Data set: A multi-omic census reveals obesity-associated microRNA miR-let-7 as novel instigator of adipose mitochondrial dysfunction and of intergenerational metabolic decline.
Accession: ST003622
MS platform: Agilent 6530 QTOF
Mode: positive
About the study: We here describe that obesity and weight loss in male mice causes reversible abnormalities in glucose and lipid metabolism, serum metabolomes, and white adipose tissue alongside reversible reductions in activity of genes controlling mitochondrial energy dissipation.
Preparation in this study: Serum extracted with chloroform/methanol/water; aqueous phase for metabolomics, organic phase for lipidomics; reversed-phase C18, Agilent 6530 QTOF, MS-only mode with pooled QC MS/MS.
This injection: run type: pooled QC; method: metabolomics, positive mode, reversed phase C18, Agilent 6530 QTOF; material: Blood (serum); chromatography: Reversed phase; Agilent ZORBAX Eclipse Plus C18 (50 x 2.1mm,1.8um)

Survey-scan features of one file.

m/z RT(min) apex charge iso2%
166.960 3.27 3.6e2 - -
269.112 3.29 9.2e2 - -
142.084 3.29 7.6e2 - -
64.105 3.29 2.6e2 - -
69.033 3.30 1.7e3 - -
170.083 3.30 1.3e3 - -
257.969 3.30 1.2e3 - -
108.962 3.30 9.4e2 - -
133.926 3.30 6.2e2 - -
275.974 3.30 4.2e2 - -
250.973 3.30 4.0e2 - -
160.074 3.33 1.0e3 - -
158.104 3.33 7.5e2 - -
117.936 3.33 6.3e2 - -
141.068 3.33 6.0e2 - -
287.889 3.33 1.0e3 - -
186.972 3.33 9.8e2 - -
127.037 3.33 8.8e2 - -
217.106 3.33 8.2e2 - -
60.986 3.33 4.3e2 - -
298.115 3.34 1.6e3 - -
210.098 3.34 1.5e3 - -
69.994 3.34 7.7e2 - -
139.052 3.34 7.6e2 - -
115.075 3.34 7.4e2 - -
149.951 3.34 6.8e2 - -
144.983 3.34 6.3e2 - -
836.162 3.34 3.9e2 - -
259.956 3.34 3.1e2 - -
115.970 3.34 2.8e2 - -
192.064 3.38 1.4e3 - -
100.937 3.38 5.8e2 - -
342.194 3.38 9.0e2 - -
104.106 3.38 6.9e2 - -
253.126 3.38 3.9e2 - -
152.024 3.39 1.2e3 - -
162.112 3.39 6.2e2 - -
90.977 3.39 4.6e2 - -
145.957 3.39 4.5e2 - -
106.049 3.39 3.8e2 - -
146.979 3.39 3.6e2 - -
217.103 3.41 1.1e3 - -
138.966 3.41 9.2e2 - -
174.952 3.41 8.6e2 - -
137.058 3.41 6.0e2 - -
960.964 3.41 5.0e2 - -
81.594 3.41 3.7e2 - -
198.094 3.41 3.6e2 - -
89.008 3.45 7.7e2 - -
67.937 3.45 3.2e2 - -
186.074 3.47 9.8e2 - -
89.938 3.47 3.8e2 - -
695.144 3.51 4.4e2 - -
257.972 3.55 1.1e3 - -
99.044 3.59 1.4e3 - -
151.094 3.59 1.1e3 - -
199.027 3.59 1.1e3 - -
242.019 3.59 3.0e2 - -
123.056 3.63 1.1e3 - -
132.004 3.63 7.2e2 - -
140.961 3.67 1.1e3 - -
119.086 3.67 7.7e2 - -
122.176 3.67 6.1e2 - -
87.510 3.67 5.0e2 - -
176.966 3.67 3.8e2 - -
202.143 3.71 1.3e3 - -
208.133 3.71 1.2e3 - -
59.061 3.71 1.2e3 - -
122.140 3.71 9.6e2 - -
80.946 3.71 3.8e2 - -
100.933 3.75 5.9e2 - -
117.933 3.75 5.5e2 - -
178.987 3.75 4.8e2 - -
199.989 3.79 1.1e3 - -
193.926 3.79 5.5e2 - -
64.082 3.79 4.7e2 - -
376.165 3.83 1.4e3 - -
156.971 3.83 7.1e2 - -
199.031 3.83 6.8e2 - -
420.316 3.83 6.0e2 - -
159.967 3.87 1.4e3 - -
186.077 3.87 8.3e2 - -
152.033 3.87 6.5e2 - -
180.132 3.87 5.7e2 - -
129.061 3.87 5.1e2 - -
124.964 3.87 4.3e2 - -
127.040 3.91 9.6e2 - -
85.028 3.91 6.6e2 - -
695.141 3.95 4.9e2 - -
151.035 3.97 1.4e3 - -
110.061 3.97 6.4e2 - -
348.074 4.01 8.1e2 - -
140.962 4.09 8.3e2 - -
65.020 4.09 7.1e2 - -
88.510 4.13 1.3e3 - -
199.987 4.13 7.8e2 - -
181.985 4.13 7.7e2 - -
224.126 4.20 1.1e3 - -
130.046 4.32 1.3e3 - -
177.111 4.32 9.0e2 - -
147.074 4.36 9.5e2 - -
199.092 4.40 1.0e3 - -
173.075 4.40 8.2e2 - -
158.105 4.40 8.0e2 - -
104.105 4.40 7.1e2 - -
61.036 4.44 9.5e2 - -
105.954 4.44 7.8e2 - -
102.087 4.44 7.2e2 - -
132.003 4.44 6.1e2 - -
171.097 4.48 1.5e3 - -
115.076 4.48 1.4e3 - -
184.986 4.48 1.4e3 - -
181.988 4.48 6.0e2 - -
90.009 4.52 1.6e3 - -
159.969 4.52 1.3e3 - -
110.010 4.52 1.2e3 - -
195.131 4.52 1.0e3 - -
156.041 4.52 7.0e2 - -
156.968 4.52 6.9e2 - -
147.110 4.52 6.2e2 - -
224.128 4.56 1.0e3 - -
100.156 4.64 1.3e3 - -
441.291 4.64 7.1e2 - -
143.958 4.68 6.6e2 - -
146.980 4.70 1.6e3 - -
419.314 4.70 1.6e3 - -
64.082 4.70 7.3e2 - -
103.956 4.74 1.3e3 - -
716.123 4.80 1.1e3 - -
263.076 5.04 8.7e2 - -
147.078 5.19 1.3e3 - -
348.214 5.19 1.2e3 - -
694.141 5.19 9.2e2 - -
144.034 5.23 6.8e2 - -
351.125 5.31 1.6e3 - -
673.229 5.31 1.4e3 - -
102.013 5.31 7.3e2 - -
81.938 5.47 1.4e3 - -
113.963 5.47 1.1e3 - -
116.977 5.51 8.5e2 - -
119.086 5.55 9.0e2 - -
42.035 5.55 5.4e2 - -
184.983 5.59 1.3e3 - -
130.007 5.59 9.8e2 - -
151.036 5.59 8.4e2 - -
278.142 5.59 8.2e2 - -
149.986 5.59 6.4e2 - -
132.004 5.59 5.6e2 - -
122.964 5.63 1.5e3 - -
127.110 5.63 7.7e2 - -
90.008 5.63 6.6e2 - -
107.082 5.67 7.1e2 - -
147.075 5.70 1.6e3 - -
109.076 5.70 7.3e2 - -
131.929 5.70 6.4e2 - -
89.008 5.70 5.9e2 - -
224.127 5.74 1.7e3 - -
68.994 5.74 9.1e2 - -
185.114 5.78 1.6e3 - -
154.968 5.78 1.4e3 - -
172.956 5.78 1.1e3 - -
322.192 5.78 6.2e2 - -
552.331 5.82 1.2e3 - -
84.960 5.82 9.6e2 - -
115.080 5.82 6.5e2 - -
411.233 5.86 9.2e2 - -
172.958 5.86 7.6e2 - -
429.245 5.86 5.3e2 - -
89.585 5.86 4.0e2 - -
156.042 5.88 1.6e3 - -
356.353 5.88 1.5e3 - -
195.994 5.88 1.2e3 - -
377.225 5.88 1.0e3 - -
139.965 5.88 8.9e2 - -
508.302 5.88 8.0e2 - -
493.234 5.88 7.0e2 - -
546.346 5.92 1.1e3 - -
334.203 5.92 9.5e2 - -
263.074 5.96 1.6e3 - -
110.012 5.96 1.1e3 - -
88.508 5.96 4.9e2 - -
359.205 6.00 1.5e3 - -
147.110 6.04 9.5e2 - -
130.052 6.04 6.4e2 - -
96.960 6.04 6.2e2 - -
500.377 6.08 1.6e3 - -
525.369 6.08 1.2e3 - -
593.244 6.08 9.1e2 - -
300.288 6.12 1.5e3 - -
483.213 6.12 1.4e3 - -
465.209 6.12 1.0e3 - -
637.272 6.12 8.0e2 - -
269.209 6.16 1.2e3 - -
152.023 6.16 9.0e2 - -
82.023 6.16 5.1e2 - -
186.979 6.20 9.2e2 - -
263.079 6.24 1.6e3 - -
427.234 6.24 1.1e3 - -
407.212 6.28 1.7e3 - -
558.417 6.28 1.6e3 - -
